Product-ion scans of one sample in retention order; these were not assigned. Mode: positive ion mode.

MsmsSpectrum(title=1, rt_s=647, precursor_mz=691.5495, productMz=[691.547, 689.582, 689.540, 688.599, 687.587, 576.502, 492.338, 405.096, 398.375, 395.265, 353.306, 327.232, 309.275, 256.239], i=[100, 4, 4, 11, 5, 2, 2, 2, 2, 2, 2, 2, 6, 2])

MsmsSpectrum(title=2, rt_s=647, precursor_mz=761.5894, productMz=[761.587, 759.633, 759.587, 677.550, 530.971, 529.063, 509.237, 479.336, 362.167, 309.293, 297.282, 284.251, 283.259, 142.939], i=[100, 5, 5, 4, 4, 5, 4, 4, 5, 5, 6, 8, 6, 12])

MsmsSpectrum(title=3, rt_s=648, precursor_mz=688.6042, productMz=[686.432, 685.421, 445.175, 309.277, 297.271, 284.258, 283.255, 281.244, 255.235, 178.169, 147.995, 134.979, 131.074, 98.991], i=[29, 29, 24, 66, 37, 25, 29, 24, 100, 23, 29, 34, 21, 26])

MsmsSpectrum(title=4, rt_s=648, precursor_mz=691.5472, productMz=[691.547, 689.619, 689.566, 688.596, 687.602, 437.337, 421.319, 353.137, 253.206, 252.866, 237.106, 231.179, 210.011, 135.005], i=[100, 2, 4, 9, 2, 1, 1, 1, 1, 2, 1, 1, 1, 1])

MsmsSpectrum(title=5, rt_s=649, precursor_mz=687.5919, productMz=[687.589, 685.434, 683.565, 489.283, 310.283, 309.283, 295.258, 286.018, 283.272, 281.246, 255.230, 233.077, 176.069, 115.072], i=[100, 15, 8, 7, 12, 25, 9, 11, 8, 10, 29, 9, 14, 7])

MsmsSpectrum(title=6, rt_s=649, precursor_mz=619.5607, productMz=[619.559, 558.021, 541.008, 540.005, 477.986, 415.973, 414.953, 413.981, 393.972, 333.945, 332.936, 284.263, 283.266, 208.971], i=[23, 42, 17, 100, 33, 28, 18, 42, 48, 18, 21, 19, 44, 17])

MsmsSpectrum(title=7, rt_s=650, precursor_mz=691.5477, productMz=[691.549, 689.538, 688.584, 687.608, 675.000, 512.370, 437.322, 316.291, 311.290, 297.274, 272.010, 227.200, 226.123, 150.097], i=[100, 3, 10, 3, 3, 3, 5, 3, 3, 2, 3, 3, 3, 3])

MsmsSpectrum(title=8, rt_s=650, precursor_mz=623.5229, productMz=[623.523, 621.522, 621.392, 558.034, 558.003, 540.004, 477.986, 476.004, 455.991, 415.969, 413.980, 393.973, 331.951, 291.945], i=[100, 15, 13, 9, 11, 81, 12, 15, 9, 9, 10, 22, 19, 14])

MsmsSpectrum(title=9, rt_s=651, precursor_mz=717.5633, productMz=[717.565, 583.465, 516.093, 442.352, 373.210, 309.281, 309.165, 291.099, 281.252, 253.217, 245.041, 124.934, 109.102, 97.065], i=[100, 11, 7, 9, 6, 8, 6, 6, 7, 9, 7, 6, 11, 9])

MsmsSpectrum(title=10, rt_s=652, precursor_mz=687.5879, productMz=[687.588, 685.430, 683.924, 592.536, 553.390, 435.181, 419.277, 311.278, 283.257, 282.250, 281.058, 255.229, 204.984, 193.085], i=[100, 14, 6, 8, 6, 7, 6, 6, 7, 7, 6, 6, 8, 6])

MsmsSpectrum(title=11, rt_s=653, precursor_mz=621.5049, productMz=[621.506, 619.572, 558.015, 540.007, 478.983, 477.997, 476.999, 475.993, 455.982, 415.971, 413.975, 393.968, 333.959, 331.957], i=[100, 4, 5, 26, 5, 7, 3, 10, 5, 7, 4, 8, 4, 6])

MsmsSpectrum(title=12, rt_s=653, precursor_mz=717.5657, productMz=[717.565, 583.466, 555.327, 469.242, 437.336, 345.935, 309.284, 283.254, 264.098, 243.943, 208.104, 195.000, 181.079, 98.102], i=[100, 5, 6, 5, 6, 5, 8, 5, 5, 6, 5, 6, 5, 6])

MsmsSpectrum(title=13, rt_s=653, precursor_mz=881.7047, productMz=[881.703, 879.755, 774.977, 393.207, 357.052, 312.313, 311.298, 309.273, 284.268, 281.130, 270.004, 158.966, 136.065, 100.117], i=[100, 4, 5, 5, 4, 3, 11, 5, 4, 4, 4, 4, 5, 5])

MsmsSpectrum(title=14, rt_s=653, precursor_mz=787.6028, productMz=[787.601, 729.172, 669.391, 653.241, 645.538, 622.507, 571.005, 567.201, 530.985, 431.930, 405.218, 311.288, 310.284, 299.202], i=[100, 6, 6, 6, 12, 5, 6, 5, 5, 5, 6, 9, 6, 6])

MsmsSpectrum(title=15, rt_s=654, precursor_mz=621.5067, productMz=[621.506, 619.554, 558.025, 540.004, 477.994, 476.003, 455.985, 415.971, 413.983, 393.965, 351.964, 333.947, 289.939, 245.940], i=[100, 6, 9, 25, 15, 8, 8, 8, 8, 7, 7, 4, 4, 5])

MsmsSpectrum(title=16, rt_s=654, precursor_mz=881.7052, productMz=[881.704, 529.130, 484.984, 349.228, 339.262, 327.217, 314.296, 312.292, 311.300, 254.994, 243.114, 212.005, 191.172, 107.972], i=[100, 5, 4, 3, 4, 5, 4, 9, 4, 3, 3, 4, 6, 6])

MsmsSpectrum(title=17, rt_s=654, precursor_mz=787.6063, productMz=[787.606, 748.998, 720.630, 720.474, 718.019, 649.560, 631.415, 394.990, 283.256, 269.241, 249.109, 171.130, 139.077, 115.077], i=[100, 7, 10, 7, 6, 6, 6, 6, 6, 8, 6, 7, 7, 6])

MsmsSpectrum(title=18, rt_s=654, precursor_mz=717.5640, productMz=[717.561, 715.553, 583.478, 573.470, 547.276, 486.992, 464.248, 435.185, 393.173, 327.225, 283.262, 253.220, 243.945, 189.005], i=[100, 9, 7, 8, 7, 8, 10, 9, 10, 10, 16, 8, 8, 9])

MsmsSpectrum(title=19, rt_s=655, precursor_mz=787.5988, productMz=[787.594, 785.085, 784.636, 646.568, 585.242, 561.354, 389.156, 311.295, 239.235, 232.015, 185.011, 158.971, 147.992, 142.947], i=[100, 6, 6, 6, 6, 7, 6, 8, 6, 6, 6, 9, 6, 8])

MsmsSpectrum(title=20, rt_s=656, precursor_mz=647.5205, productMz=[647.519, 645.582, 608.924, 432.968, 427.010, 365.263, 339.239, 330.993, 327.226, 301.210, 291.120, 208.961, 185.080, 136.125], i=[100, 10, 6, 6, 6, 8, 6, 7, 26, 6, 5, 8, 8, 7])

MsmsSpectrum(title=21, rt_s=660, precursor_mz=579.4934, productMz=[579.493, 577.539, 497.389, 327.251, 311.073, 305.061, 301.208, 299.301, 283.267, 282.301, 282.277, 263.122, 200.961, 179.065], i=[100, 5, 4, 10, 5, 5, 6, 7, 7, 5, 4, 6, 6, 5])

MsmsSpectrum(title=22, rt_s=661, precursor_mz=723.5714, productMz=[723.574, 721.595, 685.441, 444.050, 396.833, 309.280, 288.967, 285.268, 243.220, 232.205, 195.097, 142.938, 134.017, 117.958], i=[100, 15, 7, 4, 6, 5, 4, 5, 4, 5, 5, 4, 6, 4])

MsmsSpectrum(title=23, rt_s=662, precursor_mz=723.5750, productMz=[723.575, 721.619, 721.572, 721.499, 720.497, 591.500, 577.319, 369.981, 309.280, 297.278, 295.104, 173.152, 129.990, 111.034], i=[100, 10, 7, 6, 4, 5, 4, 4, 6, 5, 4, 5, 4, 4])

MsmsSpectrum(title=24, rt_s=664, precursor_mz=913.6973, productMz=[913.699, 909.728, 681.472, 595.053, 489.289, 429.014, 357.193, 352.910, 299.193, 284.264, 283.263, 262.947, 189.053, 175.028], i=[100, 5, 3, 2, 2, 3, 4, 3, 3, 14, 12, 3, 4, 2])

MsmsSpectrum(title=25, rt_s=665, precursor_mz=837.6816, productMz=[837.681, 835.669, 772.440, 601.992, 534.951, 463.007, 460.267, 383.276, 284.267, 264.070, 227.206, 147.095, 142.937, 122.060], i=[100, 4, 3, 3, 3, 4, 4, 3, 3, 5, 4, 5, 4, 4])

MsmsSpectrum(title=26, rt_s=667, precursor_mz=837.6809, productMz=[837.678, 769.555, 685.997, 563.105, 462.942, 445.278, 312.284, 311.293, 293.959, 274.009, 272.025, 265.240, 164.118, 142.943], i=[100, 2, 2, 2, 2, 2, 5, 5, 2, 2, 2, 2, 2, 2])

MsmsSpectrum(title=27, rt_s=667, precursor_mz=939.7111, productMz=[939.712, 872.002, 765.437, 737.506, 712.482, 596.971, 310.282, 309.280, 284.265, 283.265, 217.116, 174.998], i=[100, 2, 3, 2, 2, 3, 5, 12, 4, 16, 2, 2])

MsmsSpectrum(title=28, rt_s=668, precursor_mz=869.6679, productMz=[869.669, 747.641, 734.636, 674.386, 610.471, 577.804, 416.354, 285.276, 284.267, 283.264, 169.196], i=[100, 1, 1, 1, 1, 1, 1, 1, 8, 9, 1])

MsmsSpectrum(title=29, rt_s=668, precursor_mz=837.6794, productMz=[837.678, 819.531, 756.454, 587.199, 537.970, 513.151, 312.295, 311.299, 297.933, 243.117, 185.983, 166.049, 142.940, 138.048], i=[100, 1, 2, 1, 1, 1, 5, 2, 2, 1, 2, 1, 2, 2])

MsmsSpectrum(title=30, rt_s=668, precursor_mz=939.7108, productMz=[939.707, 869.678, 726.402, 611.042, 572.365, 506.347, 383.200, 284.268, 283.265, 185.079, 137.131], i=[100, 8, 3, 4, 4, 4, 4, 8, 14, 4, 4])

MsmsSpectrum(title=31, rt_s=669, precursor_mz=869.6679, productMz=[869.670, 865.716, 311.291, 285.266, 284.264, 283.262, 123.120], i=[100, 1, 1, 1, 5, 8, 1])

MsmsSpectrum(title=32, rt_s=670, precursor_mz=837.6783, productMz=[837.678, 834.667, 584.474, 536.939, 476.965, 313.304, 312.296, 311.292, 300.993, 283.259, 257.103, 249.073, 115.965], i=[100, 1, 1, 1, 1, 1, 2, 1, 1, 1, 1, 1, 1])

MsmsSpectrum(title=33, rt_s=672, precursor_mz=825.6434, productMz=[825.643, 823.704, 822.692, 821.674, 713.908, 468.982, 328.302, 307.266, 285.273, 284.266, 283.265, 261.065, 255.233, 244.126], i=[100, 2, 1, 1, 1, 1, 1, 1, 2, 4, 5, 1, 1, 1])

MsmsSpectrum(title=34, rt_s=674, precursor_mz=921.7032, productMz=[921.702, 918.781, 755.543, 611.388, 419.227, 389.254, 371.151, 310.283, 309.369, 309.278, 273.041, 225.046, 200.952, 135.121], i=[100, 2, 2, 2, 2, 2, 2, 4, 3, 13, 2, 2, 2, 2])

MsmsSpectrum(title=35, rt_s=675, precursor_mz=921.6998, productMz=[921.699, 919.203, 788.525, 393.235, 368.066, 333.093, 311.281, 310.284, 309.282, 283.263, 195.083, 158.958, 121.099, 107.968], i=[100, 1, 1, 1, 1, 1, 2, 6, 9, 1, 1, 1, 1, 1])

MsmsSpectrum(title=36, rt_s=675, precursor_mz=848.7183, productMz=[848.724, 846.707, 353.306, 311.285, 310.281, 309.278, 295.222, 285.275, 284.267, 283.263, 281.265, 264.242, 199.128, 190.899], i=[3, 3, 2, 2, 16, 54, 1, 3, 16, 100, 2, 1, 1, 1])

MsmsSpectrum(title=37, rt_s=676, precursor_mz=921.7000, productMz=[921.696, 917.763, 853.668, 851.643, 537.234, 310.281, 309.276, 248.246, 226.945, 205.038, 183.093, 174.043, 151.096, 109.095], i=[100, 2, 2, 2, 2, 11, 8, 2, 2, 2, 2, 2, 2, 1])

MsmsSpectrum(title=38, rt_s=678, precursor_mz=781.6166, productMz=[781.614, 285.274, 284.263, 283.264], i=[100, 1, 3, 3])

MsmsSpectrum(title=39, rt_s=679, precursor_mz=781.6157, productMz=[781.620, 284.267, 283.265], i=[100, 1, 1])

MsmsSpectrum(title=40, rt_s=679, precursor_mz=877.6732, productMz=[877.674, 874.710, 311.286, 310.289, 309.277, 283.261], i=[100, 1, 1, 4, 6, 2])

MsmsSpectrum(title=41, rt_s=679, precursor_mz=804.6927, productMz=[655.479, 585.039, 537.392, 535.276, 523.378, 499.000, 377.159, 327.241, 309.279, 284.266, 283.263, 249.068, 226.945, 175.148], i=[4, 5, 4, 4, 8, 4, 4, 6, 24, 22, 100, 4, 4, 4])

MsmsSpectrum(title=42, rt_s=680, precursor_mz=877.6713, productMz=[877.673, 311.289, 310.280, 309.279], i=[100, 1, 2, 3])

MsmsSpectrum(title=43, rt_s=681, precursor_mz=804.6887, productMz=[804.680, 802.696, 801.613, 601.399, 521.060, 359.078, 311.291, 310.286, 309.279, 285.272, 284.268, 283.263, 281.244, 255.231], i=[8, 4, 3, 3, 3, 3, 10, 11, 56, 3, 15, 100, 4, 5])

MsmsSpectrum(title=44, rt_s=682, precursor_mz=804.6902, productMz=[804.694, 802.683, 551.393, 525.395, 311.281, 310.281, 309.279, 285.279, 284.266, 283.263, 274.156, 255.231, 156.012, 107.086], i=[2, 3, 2, 2, 3, 24, 95, 2, 16, 100, 2, 3, 1, 1])

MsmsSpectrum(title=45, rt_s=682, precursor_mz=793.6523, productMz=[793.653, 772.160, 641.018, 627.954, 481.311, 433.211, 312.300, 311.299, 299.053, 239.092, 226.053, 210.097, 207.027, 142.062], i=[100, 1, 1, 1, 1, 1, 3, 3, 1, 2, 1, 2, 1, 1])

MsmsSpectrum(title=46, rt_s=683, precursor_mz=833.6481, productMz=[833.648, 831.705, 830.692, 682.617, 597.389, 551.396, 312.301, 310.282, 309.276, 299.060, 284.263, 283.265, 197.053, 176.062], i=[100, 3, 2, 1, 1, 2, 1, 5, 4, 1, 4, 9, 1, 2])

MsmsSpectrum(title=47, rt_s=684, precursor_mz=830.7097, productMz=[830.705, 828.690, 759.658, 622.094, 525.407, 311.283, 310.280, 309.276, 284.265, 283.263, 273.038, 258.886, 198.959, 182.895], i=[10, 5, 3, 4, 4, 8, 23, 100, 7, 35, 3, 4, 4, 4])

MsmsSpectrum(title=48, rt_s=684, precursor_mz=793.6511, productMz=[793.653, 312.301, 311.288, 225.044, 167.061, 111.118], i=[100, 1, 1, 1, 1, 1])

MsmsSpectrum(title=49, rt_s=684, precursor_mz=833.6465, productMz=[833.647, 831.711, 552.394, 310.287, 309.280, 284.267, 283.265, 96.922], i=[100, 1, 1, 2, 3, 1, 1, 1])

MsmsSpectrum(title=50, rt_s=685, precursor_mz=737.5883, productMz=[737.588, 284.267, 283.262], i=[100, 1, 1])

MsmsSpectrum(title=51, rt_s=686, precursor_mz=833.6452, productMz=[833.645, 310.280, 309.278], i=[100, 2, 1])

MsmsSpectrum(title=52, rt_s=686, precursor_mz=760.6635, productMz=[760.674, 691.533, 678.595, 482.358, 310.290, 309.282, 286.070, 285.263, 284.266, 283.262, 265.250, 222.980, 189.108, 111.042], i=[9, 5, 5, 7, 6, 18, 6, 5, 25, 100, 4, 4, 6, 4])

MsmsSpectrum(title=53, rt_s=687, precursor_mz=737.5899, productMz=[737.589], i=[100])

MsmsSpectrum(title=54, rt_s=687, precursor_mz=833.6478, productMz=[833.642, 311.275, 310.280, 309.275], i=[100, 1, 2, 2])

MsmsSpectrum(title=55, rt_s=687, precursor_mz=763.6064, productMz=[763.606, 761.648, 761.591, 309.282, 284.266, 283.264, 142.938], i=[100, 1, 1, 1, 1, 3, 1])

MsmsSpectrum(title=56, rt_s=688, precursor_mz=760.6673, productMz=[760.671, 486.998, 311.289, 310.284, 309.280, 285.283, 284.266, 283.262, 256.241, 255.231, 198.976, 185.992, 127.149, 122.057], i=[12, 2, 9, 18, 49, 3, 23, 100, 2, 2, 3, 2, 3, 2])

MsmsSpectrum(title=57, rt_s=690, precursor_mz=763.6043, productMz=[763.605], i=[100])

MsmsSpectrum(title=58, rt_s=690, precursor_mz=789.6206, productMz=[789.620, 787.684, 786.680, 312.295, 311.293, 310.287, 309.281, 300.062, 284.273, 284.240, 283.259, 239.097, 169.053, 149.042], i=[100, 1, 2, 5, 26, 2, 3, 1, 1, 1, 4, 1, 1, 1])

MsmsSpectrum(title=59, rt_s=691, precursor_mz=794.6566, productMz=[794.652, 792.622, 791.627, 790.621, 788.667, 588.557, 587.555, 417.026, 377.225, 365.339, 323.253, 281.249, 221.094, 167.057], i=[100, 16, 43, 46, 1, 1, 2, 1, 1, 1, 1, 1, 1, 2])

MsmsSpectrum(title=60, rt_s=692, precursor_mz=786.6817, productMz=[786.677, 649.581, 507.358, 496.838, 339.326, 312.294, 311.294, 310.280, 309.278, 283.265, 225.041, 217.069, 124.088, 97.101], i=[4, 2, 3, 2, 2, 5, 37, 34, 100, 11, 2, 2, 2, 2])

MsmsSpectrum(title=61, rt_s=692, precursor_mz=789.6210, productMz=[789.619, 311.294, 310.280, 309.276], i=[100, 2, 1, 1])

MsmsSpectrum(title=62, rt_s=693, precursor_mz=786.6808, productMz=[786.692, 312.302, 311.293, 310.284, 310.247, 309.279, 283.267, 273.111, 239.097, 211.094, 176.992, 172.932, 148.114, 96.088], i=[1, 4, 15, 19, 2, 100, 3, 1, 1, 1, 1, 1, 1, 2])

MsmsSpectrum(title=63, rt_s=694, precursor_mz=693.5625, productMz=[693.562], i=[100])

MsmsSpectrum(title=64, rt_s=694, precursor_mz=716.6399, productMz=[674.988, 489.255, 463.370, 463.217, 335.293, 311.269, 309.277, 285.269, 284.264, 283.265, 255.229, 251.078, 205.048, 142.941], i=[5, 5, 5, 5, 6, 6, 18, 9, 8, 100, 14, 5, 8, 5])

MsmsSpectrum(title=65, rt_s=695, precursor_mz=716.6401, productMz=[716.630, 523.251, 385.205, 354.048, 311.299, 310.277, 309.279, 284.267, 283.262, 272.245, 266.259, 255.228, 198.014, 137.054], i=[5, 5, 5, 5, 12, 14, 40, 37, 100, 6, 8, 8, 5, 5])

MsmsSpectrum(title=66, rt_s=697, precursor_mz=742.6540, productMz=[684.217, 637.109, 581.278, 338.980, 311.296, 310.286, 309.281, 284.264, 283.260, 281.250, 276.050, 195.003, 176.063, 133.975], i=[14, 13, 14, 15, 20, 32, 100, 18, 32, 32, 15, 21, 19, 16])

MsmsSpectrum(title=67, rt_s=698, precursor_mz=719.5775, productMz=[719.579], i=[100])

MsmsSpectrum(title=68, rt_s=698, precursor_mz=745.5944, productMz=[745.599, 743.473, 742.650, 609.302, 597.008, 311.294, 310.281, 309.282, 284.270, 283.264, 214.149, 142.938, 127.079, 119.090], i=[100, 1, 2, 1, 1, 3, 1, 2, 1, 3, 1, 1, 1, 1])

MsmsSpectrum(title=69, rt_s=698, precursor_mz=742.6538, productMz=[740.630, 638.968, 388.124, 316.978, 311.293, 310.285, 309.277, 299.260, 283.259, 281.258, 238.899, 176.062, 164.000, 124.940], i=[7, 7, 5, 5, 11, 12, 100, 6, 10, 7, 5, 7, 6, 7])

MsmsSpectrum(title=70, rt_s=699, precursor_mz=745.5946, productMz=[745.594, 311.292, 310.289, 309.281, 195.007], i=[100, 2, 1, 2, 1])

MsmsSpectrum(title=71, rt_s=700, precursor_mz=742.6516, productMz=[739.614, 663.603, 641.324, 463.345, 424.994, 325.263, 312.298, 311.296, 310.279, 309.279, 283.263, 282.242, 194.997, 121.101], i=[3, 3, 3, 2, 2, 4, 3, 17, 27, 100, 9, 3, 4, 2])

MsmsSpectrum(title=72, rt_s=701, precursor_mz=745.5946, productMz=[745.594, 312.295, 311.292, 310.281, 309.282], i=[100, 1, 3, 1, 1])

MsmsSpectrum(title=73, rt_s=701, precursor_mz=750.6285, productMz=[750.627, 748.607, 747.598, 746.884, 746.596, 746.430, 676.529, 464.327, 395.149, 311.288, 309.277, 285.269, 231.056, 188.031], i=[100, 13, 59, 2, 40, 2, 2, 2, 2, 2, 4, 2, 2, 2])

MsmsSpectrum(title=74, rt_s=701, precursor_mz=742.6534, productMz=[739.397, 587.537, 463.332, 391.299, 373.028, 317.143, 312.306, 311.294, 310.282, 309.279, 283.258, 194.998, 180.965, 113.064], i=[2, 2, 3, 2, 2, 2, 6, 30, 30, 100, 2, 4, 2, 3])

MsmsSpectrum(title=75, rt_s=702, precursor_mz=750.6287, productMz=[750.630, 748.609, 747.603, 746.597, 465.354, 343.012, 313.301, 311.294, 283.262, 115.961], i=[100, 13, 33, 21, 1, 1, 1, 3, 2, 1])

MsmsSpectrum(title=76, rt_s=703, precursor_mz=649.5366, productMz=[649.536, 283.258], i=[100, 1])

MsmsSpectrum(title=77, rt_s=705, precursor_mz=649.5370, productMz=[649.538], i=[100])

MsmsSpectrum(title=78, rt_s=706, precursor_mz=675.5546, productMz=[675.554, 673.481, 611.508, 339.080, 309.280, 305.211, 283.266, 277.141, 255.970, 255.228, 247.095, 239.086, 175.058, 111.122], i=[100, 1, 1, 1, 1, 1, 1, 1, 1, 1, 1, 1, 1, 2])

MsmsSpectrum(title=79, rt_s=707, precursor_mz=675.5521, productMz=[675.555, 607.444, 605.543, 499.254, 342.976, 329.241, 311.297, 309.289, 283.264, 283.013, 268.256, 255.231, 205.104, 192.150], i=[100, 1, 1, 1, 1, 1, 1, 1, 2, 1, 1, 1, 1, 1])

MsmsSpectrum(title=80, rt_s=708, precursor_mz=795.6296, productMz=[795.635, 793.677, 793.639, 663.633, 655.362, 469.965, 437.348, 415.938, 337.320, 311.294, 242.112, 239.091, 225.100, 223.069], i=[100, 9, 8, 4, 5, 6, 4, 5, 5, 4, 5, 5, 4, 5])

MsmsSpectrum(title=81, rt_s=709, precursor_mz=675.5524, productMz=[675.554, 628.245, 571.015, 393.297, 309.286, 297.115, 283.266, 265.185, 249.177, 210.148, 179.181], i=[100, 1, 1, 1, 1, 1, 2, 1, 1, 1, 1])

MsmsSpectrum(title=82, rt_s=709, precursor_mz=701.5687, productMz=[701.568, 601.418, 503.025, 343.162, 317.154, 309.279, 309.058, 307.111, 293.183, 281.244, 281.176, 239.236, 232.067, 177.125], i=[100, 2, 2, 2, 2, 5, 2, 2, 2, 3, 2, 2, 2, 2])

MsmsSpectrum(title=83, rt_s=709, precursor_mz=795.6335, productMz=[795.630, 793.674, 793.632, 787.080, 681.388, 675.528, 457.000, 354.987, 318.900, 207.028, 203.071, 190.126, 167.051, 121.100], i=[100, 11, 5, 5, 6, 5, 6, 6, 6, 6, 5, 7, 13, 7])

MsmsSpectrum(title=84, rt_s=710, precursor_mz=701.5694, productMz=[701.567, 639.014, 632.545, 619.018, 598.423, 548.015, 335.271, 325.141, 296.271, 284.267, 274.277, 240.250, 228.028, 165.074], i=[100, 1, 1, 1, 1, 1, 1, 1, 2, 1, 1, 1, 1, 1])

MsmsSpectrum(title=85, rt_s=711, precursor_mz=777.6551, productMz=[777.653, 775.641, 774.614, 706.631, 497.359, 469.326, 355.074, 347.290, 317.156, 311.298, 282.258, 249.071, 240.155, 207.062], i=[100, 20, 8, 7, 5, 7, 8, 8, 8, 9, 7, 8, 8, 8])

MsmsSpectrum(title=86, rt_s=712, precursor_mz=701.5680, productMz=[701.571, 658.007, 569.316, 481.094, 371.105, 311.307, 310.270, 283.261, 263.228, 217.086, 210.071, 176.061, 158.960, 135.081], i=[100, 2, 1, 2, 1, 2, 2, 3, 2, 2, 2, 2, 2, 1])

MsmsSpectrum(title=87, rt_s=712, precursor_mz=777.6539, productMz=[777.659, 776.052, 775.641, 692.642, 469.310, 450.795, 395.050, 377.028, 357.149, 311.294, 310.264, 299.153, 176.063, 149.049], i=[100, 6, 19, 7, 11, 6, 7, 6, 6, 10, 7, 7, 6, 7])

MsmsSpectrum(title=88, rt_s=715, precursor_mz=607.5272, productMz=[607.529, 605.516, 605.435, 463.239, 391.285, 327.230, 313.010, 310.314, 309.273, 299.300, 282.285, 281.295, 233.004, 223.098], i=[100, 7, 5, 6, 5, 8, 6, 6, 5, 5, 8, 5, 5, 6])

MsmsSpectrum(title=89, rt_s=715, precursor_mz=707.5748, productMz=[707.578, 705.638, 705.596, 704.594, 703.587, 665.464, 607.398, 551.325, 495.271, 482.989, 347.167, 269.249, 205.157, 176.069], i=[100, 8, 21, 20, 6, 6, 6, 13, 9, 6, 6, 6, 6, 8])

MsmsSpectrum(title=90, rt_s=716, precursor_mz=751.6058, productMz=[751.604, 749.626, 748.660, 708.066, 705.496, 453.223, 432.136, 419.281, 311.287, 246.068, 226.961, 206.189, 198.062, 195.000], i=[100, 33, 2, 2, 2, 2, 2, 2, 3, 2, 2, 2, 2, 2])

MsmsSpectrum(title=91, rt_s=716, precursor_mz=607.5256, productMz=[607.527, 605.506, 599.284, 528.940, 475.004, 390.148, 367.010, 327.223, 311.314, 299.308, 282.281, 257.072, 245.155, 135.971], i=[100, 8, 2, 2, 3, 4, 3, 3, 4, 2, 4, 3, 3, 4])

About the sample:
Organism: Actinomycetes
Dataset: T ISH SEVEN STRAIN MODELLING
MassIVE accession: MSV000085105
